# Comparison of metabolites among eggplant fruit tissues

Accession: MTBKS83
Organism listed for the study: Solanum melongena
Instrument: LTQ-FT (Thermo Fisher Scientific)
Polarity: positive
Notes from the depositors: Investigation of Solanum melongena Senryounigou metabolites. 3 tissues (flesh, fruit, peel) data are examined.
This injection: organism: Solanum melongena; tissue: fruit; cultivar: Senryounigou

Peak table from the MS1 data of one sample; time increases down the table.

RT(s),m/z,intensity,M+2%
2349,710.519,7.5e2,-
2352,709.448,1.8e3,-
2352,188.016,9.9e2,-
2352,709.414,7.9e2,-
2352,708.418,7.1e2,-
2354,712.500,2.0e3,-
2354,739.531,1.8e3,-
2354,810.460,1.4e3,-
2354,1102.620,1.2e3,-
2354,449.274,1.2e3,-
2354,810.393,1.1e3,-
2354,391.289,1.0e3,-
2354,738.404,6.1e2,-
2357,811.444,1.0e3,-
2357,369.245,9.7e2,-
2357,625.290,9.7e2,-
2357,714.457,6.2e2,-
2360,1119.638,1.3e3,-
2360,724.513,8.4e2,-
2362,378.040,2.3e3,-
2362,308.001,1.1e3,-
2362,727.530,8.0e2,-
2362,727.492,7.0e2,-
2365,376.019,2.0e3,-
2365,1118.855,1.2e3,-
2365,738.565,1.0e3,-
2365,1118.599,8.4e2,-
2365,378.006,5.6e2,-
2368,738.454,1.6e3,-
2368,1125.717,9.5e2,-
2371,609.306,2.7e3,-
2371,647.307,1.6e3,-
2371,609.243,1.2e3,-
2371,726.473,1.0e3,-
2371,1119.554,6.8e2,-
2373,293.211,3.3e3,-
2373,738.471,2.6e3,-
2373,738.546,2.3e3,-
2373,810.327,1.2e3,-
2373,726.528,8.2e2,-
2373,377.031,8.1e2,-
2373,378.008,4.7e2,-
2376,541.282,2.2e3,-
2376,687.496,1.9e3,-
2376,304.634,1.4e3,-
2376,597.311,1.2e3,-
2376,703.510,1.2e3,-
2376,704.522,1.1e3,-
2379,597.303,2.7e3,-
2379,311.222,2.1e3,-
2379,579.294,1.6e3,-
2379,266.233,1.2e3,-
2379,1132.703,1.2e3,-
2379,1123.592,1.1e3,-
2379,711.517,9.9e2,-
2379,1123.551,8.3e2,-
2379,293.214,7.0e2,-
2379,376.008,5.9e2,-
2379,725.479,5.1e2,-
2382,715.511,3.3e3,-
2382,614.330,2.8e3,-
2382,1119.693,2.7e3,-
2382,810.393,1.1e3,-
2382,1124.763,9.7e2,-
2382,189.015,4.8e2,-
2384,380.038,1.5e3,-
2384,739.474,1.5e3,-
2387,738.529,2.8e3,-
2387,1125.684,2.5e3,-
2387,235.177,2.2e3,-
2387,738.434,1.7e3,-
2387,609.229,1.2e3,-
2387,379.043,1.2e3,-
2387,1140.703,1.1e3,-
2387,810.962,1.1e3,-
2387,188.018,9.7e2,-
2387,740.533,8.6e2,-
2387,711.464,7.2e2,-
2387,540.928,6.6e2,-
2390,381.036,1.8e3,-
2390,1118.629,1.7e3,-
2390,377.044,1.3e3,-
2390,610.260,1.1e3,-
2390,726.494,7.6e2,-
2392,1494.497,1.3e3,-
2392,724.440,1.1e3,-
2392,188.016,9.8e2,-
2392,739.457,7.2e2,-
2392,610.246,4.6e2,-
2395,609.268,2.0e3,-
2395,782.570,1.3e3,-
2395,1133.705,1.1e3,-
2395,607.266,8.6e2,-
2395,1124.621,8.5e2,-
2395,354.739,6.0e2,-
2398,1118.773,2.5e3,-
2398,378.016,1.9e3,-
2398,1101.641,1.1e3,-
2398,724.514,8.0e2,-
2401,551.853,1.9e3,-
